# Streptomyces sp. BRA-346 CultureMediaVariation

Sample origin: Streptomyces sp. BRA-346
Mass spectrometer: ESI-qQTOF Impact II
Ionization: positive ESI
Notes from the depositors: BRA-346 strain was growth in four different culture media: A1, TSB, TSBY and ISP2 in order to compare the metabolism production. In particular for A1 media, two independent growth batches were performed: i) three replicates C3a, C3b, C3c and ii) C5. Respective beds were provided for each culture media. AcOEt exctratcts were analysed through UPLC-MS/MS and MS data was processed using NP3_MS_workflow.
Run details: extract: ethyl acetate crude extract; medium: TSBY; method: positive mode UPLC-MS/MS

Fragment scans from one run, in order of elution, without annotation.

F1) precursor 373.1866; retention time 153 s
peaks:
  373.187: 100.00
  111.080: 16.49
  110.072: 16.38
  139.075: 5.31
  83.013: 5.20

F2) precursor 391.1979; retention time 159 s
peaks:
  391.198: 100.00
  110.071: 13.76
  235.120: 10.03
  150.078: 5.07
  196.112: 3.95

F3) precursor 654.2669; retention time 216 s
peaks:
  654.265: 100.00
  120.048: 4.84
  537.241: 4.84
  255.038: 4.41
  293.058: 4.31
  257.055: 3.98
  295.076: 3.98
  300.103: 3.98
  241.065: 3.88
  339.079: 3.77

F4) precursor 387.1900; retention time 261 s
peaks:
  387.191: 100.00
  159.092: 65.82
  253.133: 15.75
  107.049: 7.59
  254.135: 4.90

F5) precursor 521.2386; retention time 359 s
peaks:
  201.066: 100.00
  261.123: 43.51
  202.069: 10.56
  262.126: 5.44

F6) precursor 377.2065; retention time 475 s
peaks:
  147.055: 100.00
  259.106: 24.79
  215.082: 22.12
  187.093: 3.50

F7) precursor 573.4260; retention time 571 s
peaks:
  517.363: 100.00
  573.424: 64.21
  518.363: 16.63

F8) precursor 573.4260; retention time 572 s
peaks:
  517.362: 100.00
  573.426: 58.15
  518.367: 18.63

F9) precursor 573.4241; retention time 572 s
peaks:
  517.363: 100.00
  573.424: 64.01
  518.365: 16.33

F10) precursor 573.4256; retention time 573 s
peaks:
  517.360: 100.00
  573.425: 61.04
  518.365: 15.49

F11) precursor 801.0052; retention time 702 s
peaks:
  294.244: 100.00
  434.301: 89.65
  266.248: 52.93
  377.281: 29.71
  70.065: 27.39
  409.306: 26.32
  395.292: 23.06
  551.385: 15.94
  452.313: 15.17
  295.246: 13.46

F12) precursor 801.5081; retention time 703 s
peaks:
  434.302: 100.00
  294.244: 76.03
  266.248: 45.17
  70.066: 40.65
  377.279: 29.69
  409.305: 27.49
  395.291: 18.42
  551.379: 16.22
  452.312: 13.75
  502.305: 12.72
